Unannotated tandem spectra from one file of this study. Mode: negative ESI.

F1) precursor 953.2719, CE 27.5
strong (>30%): 132.021 160.016 175.039
medium (5-30%): 119.049 134.036 145.029 161.023 163.039 193.050 777.223 953.273
weak (<5%): 133.029 176.042 893.252

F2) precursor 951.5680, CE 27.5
strong (>30%): 277.217 293.212 397.135
medium (5-30%): 71.013 87.007 89.023 101.023 113.023 125.023 171.102 183.138 235.082 235.170 275.201 278.220 294.215 379.125 415.146

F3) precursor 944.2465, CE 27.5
strong (>30%): 145.029 160.016 175.039 881.250
medium (5-30%): 117.033 119.049 132.021 134.036 161.023 193.050 705.204 821.225 882.256
weak (<5%): 69.937 163.039 176.043 706.206 735.218

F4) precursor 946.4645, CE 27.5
strong (>30%): 209.118 277.217 397.135
medium (5-30%): 71.013 87.008 89.023 101.023 113.023 125.024 175.024 210.121 225.113 227.129 278.221 379.125 398.138 415.146 886.479

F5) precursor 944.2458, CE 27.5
strong (>30%): 145.028 160.016 175.039 881.250
medium (5-30%): 117.033 119.049 132.021 134.036 161.024 193.050 705.202 821.225 882.246
weak (<5%): 146.032 163.039 176.043 483.127 735.209

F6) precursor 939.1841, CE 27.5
strong (>30%): 285.040 301.035 461.072
medium (5-30%): 133.028 151.003 286.044 302.039 357.060 462.076 477.063
weak (<5%): 85.028 149.023 314.043 478.066

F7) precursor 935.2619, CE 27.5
strong (>30%): 117.033 119.049 145.029 160.016 163.039 175.039
medium (5-30%): 71.012 93.033 132.021 146.032 161.023 254.155 424.250 759.218 789.226 916.433 917.441 935.261

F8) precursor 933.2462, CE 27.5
strong (>30%): 121.028 289.072 371.098
medium (5-30%): 75.008 85.028 109.028 123.044 125.023 137.023 164.011 203.071 205.050 245.082 249.061 271.061 407.077 435.108 561.140

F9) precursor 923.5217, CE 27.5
strong (>30%): 209.118 255.233 397.135
medium (5-30%): 71.013 89.023 101.023 113.024 125.023 210.121 227.129 235.082 256.237 379.125 415.148
weak (<5%): 83.049 179.055 589.247 653.374

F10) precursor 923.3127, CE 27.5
strong (>30%): 119.049 145.028 160.016 163.039 175.039
medium (5-30%): 116.928 117.033 132.021 134.036 150.031 161.023 165.055 193.050 226.063 545.181 693.234 741.255
weak (<5%): 149.023

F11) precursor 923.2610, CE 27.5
strong (>30%): 132.021 145.028 160.016 175.039
medium (5-30%): 117.033 119.049 134.036 161.022 163.039 176.043 193.050 483.129 747.215 923.261
weak (<5%): 146.032 748.217

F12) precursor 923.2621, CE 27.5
strong (>30%): 117.034 132.021 145.029 160.016 175.039
medium (5-30%): 119.049 134.036 161.023 163.039 193.050 483.129 747.214 923.262
weak (<5%): 150.031 176.043

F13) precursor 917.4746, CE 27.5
strong (>30%): 169.123 277.217 397.135
medium (5-30%): 71.012 85.028 89.023 101.023 113.023 125.023 171.102 235.082 278.220 379.125 415.146 675.358 871.473 889.474 917.478

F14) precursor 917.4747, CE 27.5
strong (>30%): 71.013 169.123 277.217 397.135
medium (5-30%): 89.023 101.023 113.024 125.024 171.102 235.082 278.221 379.124 415.146 549.256 567.268 871.467 889.483 917.479

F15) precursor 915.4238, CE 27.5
strong (>30%): 271.025 300.027 463.088
medium (5-30%): 243.029 301.034 464.090
weak (<5%): 151.003 178.998 226.027 254.022 255.029 272.031 285.041 286.043

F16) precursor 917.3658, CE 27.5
strong (>30%): 149.023 164.047 175.003 190.026 205.050 223.061 917.365
medium (5-30%): 71.013 89.023 101.023 119.013 121.028 147.008 191.032
weak (<5%): 85.028 113.023 179.070 206.054

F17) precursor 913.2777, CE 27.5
strong (>30%): 129.018 134.036 160.016 175.039 193.050 226.063 241.087 541.156
medium (5-30%): 71.013 132.021 149.060 481.134 499.146 517.156 559.167 611.161 629.173 671.182

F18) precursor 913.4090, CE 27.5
strong (>30%): 285.040 461.072
medium (5-30%): 286.044 462.077
weak (<5%): 133.028 151.003

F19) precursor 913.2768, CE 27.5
strong (>30%): 129.018 134.036 160.016 175.039 193.050 226.063 241.087 541.156
medium (5-30%): 71.012 117.034 132.021 145.029 481.136 499.146 559.168 611.162 629.170 671.181

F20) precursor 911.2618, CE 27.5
strong (>30%): 132.021 160.016 175.039
medium (5-30%): 134.036 161.022 193.050 735.214 911.260
weak (<5%): 176.043 675.191 851.239

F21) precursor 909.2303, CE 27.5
strong (>30%): 88.987

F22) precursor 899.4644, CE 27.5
strong (>30%): 175.024 197.118 899.464
medium (5-30%): 71.013 75.007 85.028 87.008 89.023 101.023 115.003 171.102 277.217 781.437
weak (<5%): 69.033 72.992 97.028 113.023 179.107

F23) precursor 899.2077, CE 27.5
strong (>30%): 136.016 151.039 437.091
medium (5-30%): 79.956 121.028 226.063 241.087 357.134 438.094
weak (<5%): 96.959

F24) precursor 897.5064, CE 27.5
strong (>30%): 175.024 201.112 255.233 897.506
medium (5-30%): 71.013 87.007 89.023 99.008 101.023 113.023 115.003 207.102 209.118 225.113 277.218 397.134 861.489
weak (<5%): 181.123

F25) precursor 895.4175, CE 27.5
strong (>30%): 71.013 207.102 211.133
medium (5-30%): 85.028 89.023 101.023 109.065 113.023 125.023 163.112 171.102 209.117 225.113 227.129 397.135 799.378 817.386 818.390

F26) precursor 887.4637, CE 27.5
strong (>30%): 185.118 277.217 887.465
medium (5-30%): 61.987 71.013 85.028 89.023 101.023 113.023 209.118 210.121 227.129 278.220 397.136 398.139
weak (<5%): 87.007 125.023 279.228

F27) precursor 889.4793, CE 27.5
strong (>30%): 171.102 277.217 889.480
medium (5-30%): 71.013 89.023 101.023 169.123 397.138
weak (<5%): 73.028 85.028 87.007 97.028 113.023 119.034 125.023 151.112 278.220 871.474

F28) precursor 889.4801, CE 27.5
strong (>30%): 171.102 889.480
medium (5-30%): 71.013 89.023 101.023 169.123 277.217
weak (<5%): 73.028 78.958 85.028 87.007 113.023 125.023 151.112 172.105 213.113 397.137 871.466

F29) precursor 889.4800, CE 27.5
strong (>30%): 171.102 277.217 397.135
medium (5-30%): 71.013 89.023 101.023 113.023 125.023 379.124 415.146
weak (<5%): 87.008 119.034 161.044 172.105 179.056 235.082 278.220 551.232

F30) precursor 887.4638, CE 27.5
strong (>30%): 185.117 887.464
medium (5-30%): 71.013 89.023 101.023 113.023 227.128 277.217 397.135
weak (<5%): 85.028 87.007 119.034 125.023 186.121 209.118 221.066 228.131 278.220

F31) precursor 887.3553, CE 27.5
strong (>30%): 134.036 160.016 175.039 193.050 887.355
medium (5-30%): 71.013 89.023 101.023 117.033 132.021 149.060
weak (<5%): 85.029 89.038 113.023 161.022 176.043 178.027 725.300

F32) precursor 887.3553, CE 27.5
strong (>30%): 134.036 160.016 175.039 193.050 887.355
medium (5-30%): 71.013 89.023 101.023 117.033 132.021 149.060 161.020
weak (<5%): 85.028 113.023 176.043 178.027

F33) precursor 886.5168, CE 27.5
strong (>30%): 61.987

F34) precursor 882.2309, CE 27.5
strong (>30%): 61.987
weak (<5%): 160.016 175.039

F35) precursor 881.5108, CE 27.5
strong (>30%): 201.112 209.118 255.233 397.135
medium (5-30%): 61.987 71.012 78.958 89.023 101.023 113.023 125.023 152.995 227.128 235.081 256.236 379.124 415.145 653.376

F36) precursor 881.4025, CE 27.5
strong (>30%): 197.118 209.118 731.349 849.376
medium (5-30%): 61.987 71.013 75.007 83.049 87.007 89.023 101.023 115.003 145.028 171.102 175.024 227.128 850.383 881.402

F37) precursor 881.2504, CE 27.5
strong (>30%): 134.036 145.028 160.016 175.039 193.050 226.063 241.087 639.156
medium (5-30%): 71.013 117.033 132.021 141.018 225.055 321.077 541.156 579.135 705.204 881.246

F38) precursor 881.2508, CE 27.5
strong (>30%): 132.021 145.029 160.016 175.039
medium (5-30%): 117.033 119.049 134.036 161.022 176.043 193.050 705.203 881.251
weak (<5%): 163.039 483.129 645.182 706.207 735.213 821.232

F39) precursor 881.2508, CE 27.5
strong (>30%): 132.021 145.029 160.016 175.039
medium (5-30%): 117.033 119.049 134.036 161.022 176.043 193.050 705.203 881.250
weak (<5%): 163.039 483.130 645.179 706.207 735.213 821.231

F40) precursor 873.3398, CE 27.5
strong (>30%): 133.028 161.023 873.340
medium (5-30%): 135.044 179.034
weak (<5%): 71.013 162.027

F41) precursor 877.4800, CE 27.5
strong (>30%): 197.118 255.233 877.480
medium (5-30%): 71.013 89.023 101.023 179.107
weak (<5%): 69.033 73.028 85.028 87.008 113.023 125.096 151.112 161.096 241.109 256.237 397.134

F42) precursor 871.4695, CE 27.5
strong (>30%): 169.122 277.217 871.469
medium (5-30%): 71.012 89.023 101.023 151.112
weak (<5%): 85.028 87.007 97.028 97.064 113.023 119.034 125.023 170.125 213.113 278.220 397.135

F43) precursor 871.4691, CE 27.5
strong (>30%): 169.122 871.469
medium (5-30%): 71.013 89.023 101.023 151.112 213.113 277.217
weak (<5%): 73.028 85.028 87.007 97.028 113.023 125.023 170.126 221.066 397.135 611.257

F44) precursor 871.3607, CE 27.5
strong (>30%): 134.036 160.016 175.039 193.050 871.361
medium (5-30%): 71.013 85.028 89.023 101.023 113.023 117.034 125.023 132.021 149.060 161.022 691.302
weak (<5%): 176.043 235.060

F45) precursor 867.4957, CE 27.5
strong (>30%): 61.987 171.102 255.233 397.135
medium (5-30%): 71.012 85.028 87.007 89.023 101.023 113.023 125.023 235.082 256.236 379.125 415.145 653.376
weak (<5%): 119.034 551.234

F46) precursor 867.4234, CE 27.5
strong (>30%): 183.138 209.118 835.397
medium (5-30%): 61.987 71.013 83.049 85.028 87.008 89.023 101.023 113.023 125.023 165.127 211.133 227.129 397.136 836.401 867.424

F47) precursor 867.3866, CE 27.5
strong (>30%): 148.052 163.075 207.102 207.138 209.117 225.113 867.386
medium (5-30%): 71.013 89.023 99.008 115.002 175.024 181.122 192.115 197.117 201.113 243.123 849.374

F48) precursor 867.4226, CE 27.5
strong (>30%): 209.118
medium (5-30%): 61.987 71.012 83.049 89.023 101.023 133.028 135.044 145.029 160.015 161.023 175.039 179.034 227.128 397.135
weak (<5%): 125.023 163.112 415.144

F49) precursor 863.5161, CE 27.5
strong (>30%): 61.987 277.217 289.181
medium (5-30%): 71.012 78.958 89.024 109.064 131.070 209.117 253.093 255.232 278.221 290.184 525.267
weak (<5%): 101.024 307.192 371.401 734.481

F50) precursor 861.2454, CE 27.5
strong (>30%): 132.021 160.016 175.039
medium (5-30%): 134.036 161.022 193.050 861.245
weak (<5%): 176.042 801.225 819.232

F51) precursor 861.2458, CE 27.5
strong (>30%): 132.021 160.016 175.039
medium (5-30%): 134.036 161.021 193.050 801.226 861.245
weak (<5%): 176.043 819.234

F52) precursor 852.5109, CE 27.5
strong (>30%): 61.987

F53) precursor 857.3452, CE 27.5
strong (>30%): 133.029 161.024 857.344
medium (5-30%): 135.044 179.034
weak (<5%): 71.013 117.034 145.028 162.027

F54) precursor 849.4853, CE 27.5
strong (>30%): 169.123 255.233 849.486
medium (5-30%): 59.012 71.013 89.023 97.065 101.023 151.112 213.113
weak (<5%): 61.987 73.028 85.028 87.007 125.024 256.236 277.218 397.134

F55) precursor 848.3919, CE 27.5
strong (>30%): 61.987

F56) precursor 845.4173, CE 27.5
strong (>30%): 785.397
medium (5-30%): 59.013 61.987 71.013 85.028 87.008 88.987 89.023 101.023 113.023 125.023 171.102 325.253 369.243 387.254 397.133 405.264 786.400

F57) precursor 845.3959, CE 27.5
strong (>30%): 395.113 515.156
medium (5-30%): 133.028 309.040 323.056 365.102 367.118 396.115 425.125 516.159
weak (<5%): 297.040 298.048 311.056 353.101

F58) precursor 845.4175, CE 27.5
strong (>30%): 88.987 785.396
medium (5-30%): 59.013 61.987 71.012 85.028 87.007 89.023 101.023 113.023 125.023 171.102 293.212 325.253 387.255 397.135 405.263 786.401

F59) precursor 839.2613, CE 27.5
strong (>30%): 327.051 447.093
medium (5-30%): 133.028 284.033 285.040 297.040 298.047 299.056 328.054 357.061 448.097
weak (<5%): 163.039 175.039 311.055

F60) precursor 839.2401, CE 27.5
strong (>30%): 132.021 145.029 160.016 175.039
medium (5-30%): 117.033 119.049 134.036 161.023 176.043 193.050 645.181 663.193 839.241
weak (<5%): 61.987 163.039 517.155 664.195 693.205

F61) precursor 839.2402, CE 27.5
strong (>30%): 132.021 145.029 160.016 175.039
medium (5-30%): 59.012 61.987 71.012 117.033 119.049 131.045 134.036 161.023 163.039 176.042 193.050 209.118 663.191 839.241

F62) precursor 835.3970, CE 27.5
strong (>30%): 209.118
medium (5-30%): 59.013 71.012 83.049 89.023 101.023 210.121 227.128 397.135 415.146
weak (<5%): 113.023 163.112

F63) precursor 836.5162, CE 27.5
strong (>30%): 61.987

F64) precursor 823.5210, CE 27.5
strong (>30%): 277.217 327.218
medium (5-30%): 59.012 71.012 85.028 101.023 171.102 211.134 235.082 253.093 278.221 309.207 328.221
weak (<5%): 89.023 113.023 183.138 229.144 291.197

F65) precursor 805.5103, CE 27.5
strong (>30%): 293.212
medium (5-30%): 61.987 195.138 223.134 253.093 275.201 294.216
weak (<5%): 59.012

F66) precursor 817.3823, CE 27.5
strong (>30%): 59.013 61.987 141.016
medium (5-30%): 277.217 397.135
weak (<5%): 71.013 359.221 415.147 419.117 437.128

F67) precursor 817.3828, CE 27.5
strong (>30%): 59.013 61.987 141.016
medium (5-30%): 277.217 359.220 397.134
weak (<5%): 71.013 89.023 415.143

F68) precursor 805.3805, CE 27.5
strong (>30%): 369.098
medium (5-30%): 121.028 133.065 135.044 161.024 219.066 247.061 370.101 435.275
weak (<5%): 65.002 116.927 151.076 175.076 176.011 179.034 436.279

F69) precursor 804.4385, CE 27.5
strong (>30%): 61.987

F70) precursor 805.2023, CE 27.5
strong (>30%): 119.049 145.029 545.182 805.201
medium (5-30%): 59.013 71.012 85.028 89.023 101.023 117.033 163.039 177.054 339.087 398.100 546.185
weak (<5%): 113.023 354.110 413.123

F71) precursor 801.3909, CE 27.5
strong (>30%): 59.013 71.013 89.023 101.023 171.102 233.154 249.149 403.249 783.380 801.391
medium (5-30%): 61.987 87.007 113.023 125.023 385.238 397.135 421.260 784.385

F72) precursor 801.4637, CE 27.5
strong (>30%): 61.987 209.117 277.217
medium (5-30%): 201.112 253.093 278.221 289.181
weak (<5%): 59.012 78.958 101.023 163.111 227.128 277.189

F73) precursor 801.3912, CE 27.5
strong (>30%): 59.013 61.987 71.013 89.023 101.023 171.102 233.154 249.149 397.135 403.249 783.380 801.391
medium (5-30%): 96.959 113.024 209.118 211.133 421.258 784.385

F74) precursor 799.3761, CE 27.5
strong (>30%): 59.013 61.987 71.013 781.365
medium (5-30%): 85.028 89.023 101.023 113.023 125.096 187.148 209.118 213.128 231.139 383.221 397.135 401.233 782.368 799.376

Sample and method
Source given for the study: Cyperus rotundus
Instrument: Q Exactive
Data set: Reference metabolome of Cyperus rotundus, several tissues, redundant spectra removed
